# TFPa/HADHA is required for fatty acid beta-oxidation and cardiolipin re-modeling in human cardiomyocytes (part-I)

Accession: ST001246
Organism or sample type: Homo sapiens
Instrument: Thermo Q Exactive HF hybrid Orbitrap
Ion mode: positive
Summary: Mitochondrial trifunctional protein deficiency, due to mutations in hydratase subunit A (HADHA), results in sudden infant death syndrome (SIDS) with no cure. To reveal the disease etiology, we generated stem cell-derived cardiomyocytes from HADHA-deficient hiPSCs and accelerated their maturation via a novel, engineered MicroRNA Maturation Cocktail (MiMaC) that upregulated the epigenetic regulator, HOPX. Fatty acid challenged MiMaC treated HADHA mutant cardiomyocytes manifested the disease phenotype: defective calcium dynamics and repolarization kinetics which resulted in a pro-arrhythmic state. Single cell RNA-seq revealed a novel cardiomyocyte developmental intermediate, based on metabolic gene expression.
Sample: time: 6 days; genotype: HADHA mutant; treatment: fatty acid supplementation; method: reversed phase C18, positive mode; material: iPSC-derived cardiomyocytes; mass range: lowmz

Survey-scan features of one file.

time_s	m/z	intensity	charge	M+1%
250	463.378	8.7e5	-	-
250	480.404	7.0e5	1	30
250	198.177	3.0e5	-	-
250	212.074	2.9e5	-	-
250	814.559	1.4e6	1	48
250	361.273	8.6e5	1	27
250	797.533	4.1e5	1	60
250	130.162	2.9e5	-	-
250	214.109	2.2e5	-	-
250	949.313	2.1e5	-	-
251	159.030	5.5e5	-	-
251	142.996	1.8e5	-	-
251	845.530	3.3e5	-	-
251	788.543	3.0e5	-	-
251	214.070	2.3e5	-	-
251	448.350	1.9e5	-	-
252	942.462	1.7e6	1	58
252	840.574	1.5e6	1	53
252	217.339	1.4e6	2	20
252	984.509	1.4e6	1	68
252	778.538	9.8e5	1	46
252	217.346	9.3e5	-	-
252	217.590	8.5e5	-	-
252	221.596	7.0e5	-	-
252	927.426	6.1e5	-	-
252	217.597	5.2e5	-	-
252	221.603	4.2e5	-	-
252	221.846	4.2e5	-	-
252	599.504	3.0e5	-	-
252	221.853	2.4e5	-	-
252	912.414	2.0e5	-	-
252	547.358	2.0e5	-	-
252	900.414	1.7e5	-	-
252	728.522	1.1e6	1	45
252	457.388	1.0e6	1	34
252	928.433	7.4e5	1	46
252	387.289	7.2e5	-	-
252	935.752	6.5e5	1	63
252	823.549	4.3e5	1	64
252	998.524	2.8e5	-	-
252	239.115	2.5e5	-	-
252	537.329	2.0e5	-	-
253	773.532	1.9e6	1	48
253	559.520	1.3e6	1	45
253	502.446	8.4e5	1	37
253	907.328	5.7e5	1	60
253	545.503	3.9e5	-	-
253	846.534	2.4e5	-	-
253	558.510	2.1e5	-	-
253	495.344	1.9e5	-	-
253	367.336	1.7e5	-	-
253	755.522	2.4e5	-	-
254	447.347	4.4e5	-	-
254	925.748	4.3e5	1	57
254	795.514	1.5e6	1	53
254	448.391	5.1e5	1	39
254	915.741	2.8e5	-	-
254	875.454	1.8e5	-	-
254	196.179	1.6e5	-	-
254	492.441	1.5e6	1	38
254	817.496	6.2e5	1	57
254	819.513	3.7e5	-	-
254	427.378	3.6e5	1	35
254	548.503	2.6e5	-	-
254	216.923	1.9e5	-	-
255	383.331	6.3e5	1	25
255	444.405	3.7e5	1	29
255	472.436	2.8e5	1	18
255	561.535	2.3e5	1	43
255	198.177	2.2e5	-	-
255	854.569	2.0e5	1	62
255	196.159	1.9e5	-	-
255	226.951	1.9e5	-	-
255	449.360	1.9e5	-	-
255	432.238	1.7e5	-	-
255	125.107	2.9e5	-	-
256	283.274	2.5e5	-	-
256	748.550	1.9e5	-	-
257	903.498	7.4e5	1	48
257	859.533	1.7e6	1	46
257	447.383	1.0e6	-	-
257	776.520	9.7e5	1	56
257	726.504	4.2e5	1	37
257	734.570	2.1e5	1	52
257	130.164	1.6e5	-	-
258	214.101	7.4e5	-	-
258	230.140	3.6e5	-	-
258	493.408	2.3e5	-	-
258	371.240	1.9e5	-	-
258	961.455	1.6e5	-	-
259	131.162	1.8e6	-	-
259	492.405	6.3e5	-	-
259	573.535	3.7e5	1	37
259	857.514	2.8e5	1	49
259	929.512	7.6e5	-	-
259	711.541	2.0e5	-	-
260	187.062	5.9e5	-	-
260	445.367	2.9e5	1	39
260	135.084	4.8e5	-	-
260	930.604	4.4e5	1	41
